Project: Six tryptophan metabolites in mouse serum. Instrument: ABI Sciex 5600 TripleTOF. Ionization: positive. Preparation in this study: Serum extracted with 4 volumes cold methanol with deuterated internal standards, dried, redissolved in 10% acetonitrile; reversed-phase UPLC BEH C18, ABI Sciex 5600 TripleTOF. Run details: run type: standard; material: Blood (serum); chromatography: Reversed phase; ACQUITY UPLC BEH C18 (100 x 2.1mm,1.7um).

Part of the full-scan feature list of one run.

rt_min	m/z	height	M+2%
18.33	860.4857	2.9e3	-
18.33	802.5939	2.6e3	-
18.33	384.2311	1.4e3	-
18.37	781.5534	4.4e4	-
18.37	478.3282	1.7e4	-
18.37	792.5675	7.0e3	-
18.37	757.1615	6.3e3	-
18.37	411.7713	3.3e3	-
18.37	812.6039	3.3e3	-
18.37	831.5609	3.2e3	-
18.37	650.4335	2.5e3	-
18.37	812.5492	2.5e3	-
18.37	748.5764	2.4e3	-
18.37	837.6188	2.3e3	-
18.37	811.5402	2.1e3	-
18.37	881.4825	1.3e3	-
18.41	706.4588	2.9e3	-
18.41	759.1509	2.8e3	-
18.41	338.1722	1.9e3	-
18.45	823.5965	3.6e3	-
18.45	800.5713	2.5e3	-
18.45	759.1842	2.3e3	-
18.49	788.0329	6.0e3	-
18.49	759.7182	3.9e3	-
18.49	771.6047	3.1e3	-
18.49	540.4421	3.1e3	-
18.49	759.4563	2.6e3	-
18.49	407.2508	2.4e3	-
18.49	804.5404	2.0e3	-
18.49	341.1796	1.3e3	-
18.53	880.4813	4.2e3	-
18.53	409.2447	2.2e3	-
18.53	413.3217	2.0e3	-
18.53	764.5065	1.4e3	-
18.57	756.1509	1.6e4	-
18.57	758.1654	5.4e3	-
18.57	768.5836	4.5e3	-
18.57	791.5664	3.8e3	-
18.57	796.5407	3.0e3	-
18.57	420.7527	1.9e3	-
18.57	764.5344	1.5e3	-
18.57	801.0361	1.4e3	-
18.61	759.5713	1.8e6	-
18.61	408.7480	5.5e3	-
18.61	788.5276	4.4e3	-
18.61	650.4411	3.9e3	-
18.61	782.0499	3.5e3	-
18.61	776.5660	2.4e3	-
18.61	821.5935	2.1e3	-
18.61	756.2172	2.0e3	-
18.61	793.5361	1.7e3	-
18.61	824.5904	1.3e3	-
18.65	794.5539	3.5e3	-
18.65	457.3438	3.0e3	-
18.65	862.4918	2.6e3	-
18.65	838.5033	2.1e3	-
18.65	407.2495	1.9e3	-
18.65	744.5987	1.9e3	-
18.65	801.0521	1.7e3	-
18.69	818.5966	1.1e4	-
18.69	850.5715	4.5e3	-
18.69	789.5508	4.3e3	-
18.69	758.1541	3.5e3	-
18.69	786.0343	3.3e3	-
18.69	452.3922	2.9e3	-
18.69	849.5397	2.8e3	-
18.73	777.5432	7.2e3	-
18.73	408.2488	4.3e3	-
18.73	799.6033	4.1e3	-
18.73	795.5700	3.9e3	-
18.73	744.5870	2.9e3	-
18.73	772.0636	2.0e3	-
18.73	784.0643	1.5e3	-
18.77	789.0340	4.3e3	-
18.77	860.4917	4.2e3	-
18.77	801.5841	4.1e3	-
18.77	850.5931	3.1e3	-
18.77	805.5539	2.1e3	-
18.77	814.5662	1.5e3	-
18.81	770.5639	1.2e4	-
18.81	779.0654	4.1e3	-
18.81	793.5734	3.2e3	-
18.81	496.4169	3.0e3	-
18.81	718.5723	2.2e3	-
18.85	770.5905	6.9e3	-
18.85	795.5936	6.3e3	-
18.85	842.5219	2.8e3	-
18.85	457.3520	2.2e3	-
18.85	833.5848	1.9e3	-
18.85	409.2493	1.8e3	-
18.85	504.3412	1.6e3	-
18.85	480.3394	1.5e3	-
18.85	812.0391	1.2e3	-
18.89	757.1796	4.3e3	-
18.89	767.5687	3.5e3	-
18.89	811.5317	2.6e3	-
18.89	706.4680	2.5e3	-
18.89	796.5386	1.9e3	-
18.89	760.6665	1.6e3	-
18.89	799.5318	1.4e3	-
